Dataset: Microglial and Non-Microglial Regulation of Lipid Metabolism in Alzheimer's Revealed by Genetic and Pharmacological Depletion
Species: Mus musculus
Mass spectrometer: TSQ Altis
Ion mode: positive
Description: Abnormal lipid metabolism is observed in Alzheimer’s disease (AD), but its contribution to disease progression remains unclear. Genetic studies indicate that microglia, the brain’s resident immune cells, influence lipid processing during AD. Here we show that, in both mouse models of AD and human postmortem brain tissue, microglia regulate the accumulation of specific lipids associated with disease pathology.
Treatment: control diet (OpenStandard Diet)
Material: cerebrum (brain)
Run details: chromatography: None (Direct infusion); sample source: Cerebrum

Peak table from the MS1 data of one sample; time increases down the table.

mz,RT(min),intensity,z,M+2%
870.2,6.68,2.3e5,-,-
626.8,6.68,2.2e5,-,-
968.8,6.68,2.1e5,-,-
650.7,6.68,2.1e5,-,-
667.0,6.69,3.3e5,-,-
852.4,6.69,3.0e5,-,-
872.2,6.69,2.6e5,-,-
655.8,6.69,2.5e5,-,-
874.0,6.69,2.5e5,-,-
730.2,6.69,2.4e5,-,-
980.0,6.69,2.3e5,-,-
660.9,6.71,2.2e5,-,-
778.3,6.72,4.9e5,-,-
662.4,6.72,3.2e5,-,-
677.9,6.72,2.9e5,-,-
936.9,6.72,2.9e5,-,-
690.0,6.72,2.6e5,-,-
613.8,6.72,2.4e5,-,-
691.6,6.73,4.0e5,-,-
905.9,6.73,3.1e5,-,-
971.9,6.73,2.8e5,-,-
865.4,6.73,2.6e5,-,-
664.0,6.73,2.5e5,-,-
607.7,6.73,2.2e5,-,-
748.8,6.75,5.0e5,-,-
663.3,6.75,2.8e5,-,-
684.1,6.75,2.7e5,1,-
863.1,6.75,2.7e5,-,-
945.1,6.75,2.2e5,-,-
843.9,6.76,3.2e5,-,-
866.9,6.76,2.9e5,-,-
989.0,6.76,2.7e5,-,-
611.0,6.76,2.4e5,-,-
876.8,6.76,2.3e5,-,-
729.4,6.76,2.0e5,-,-
689.4,6.77,3.7e5,-,-
827.8,6.77,3.3e5,-,-
915.5,6.77,3.2e5,-,-
979.5,6.77,2.9e5,-,-
971.6,6.77,2.7e5,-,-
609.8,6.77,1.9e5,-,-
913.5,6.79,3.7e5,-,-
901.4,6.79,2.7e5,-,-
974.1,6.79,2.5e5,-,-
640.3,6.79,2.4e5,-,-
939.6,6.79,2.2e5,-,-
869.1,6.79,1.8e5,-,-
633.5,6.80,1.2e6,-,-
881.3,6.80,2.7e5,-,-
888.2,6.80,2.6e5,-,-
977.6,6.80,2.0e5,-,-
902.3,6.81,2.7e5,-,-
652.3,6.81,2.2e5,-,-
969.3,6.81,2.1e5,-,-
957.3,6.81,2.1e5,-,-
967.3,6.81,2.0e5,-,-
949.1,6.81,2.0e5,-,-
874.5,6.83,2.7e5,-,-
923.6,6.83,2.6e5,-,-
665.6,6.83,2.6e5,-,-
744.4,6.83,2.6e5,-,-
965.8,6.83,2.4e5,-,-
878.7,6.84,3.4e5,-,-
637.0,6.84,2.5e5,-,-
990.3,6.84,2.1e5,-,-
977.2,6.84,2.0e5,-,-
877.3,6.85,2.7e5,-,-
980.4,6.85,2.6e5,-,-
989.5,6.85,1.9e5,-,-
719.7,6.87,3.2e5,-,-
903.7,6.88,2.7e5,-,-
934.2,6.88,2.6e5,-,-
984.0,6.88,2.6e5,-,-
996.2,6.88,2.2e5,-,-
828.3,6.89,3.0e5,-,-
935.5,6.89,2.6e5,-,-
869.9,6.91,2.6e5,-,-
902.7,6.93,3.1e5,-,-
745.0,6.93,3.0e5,-,-
966.8,6.93,2.4e5,-,-
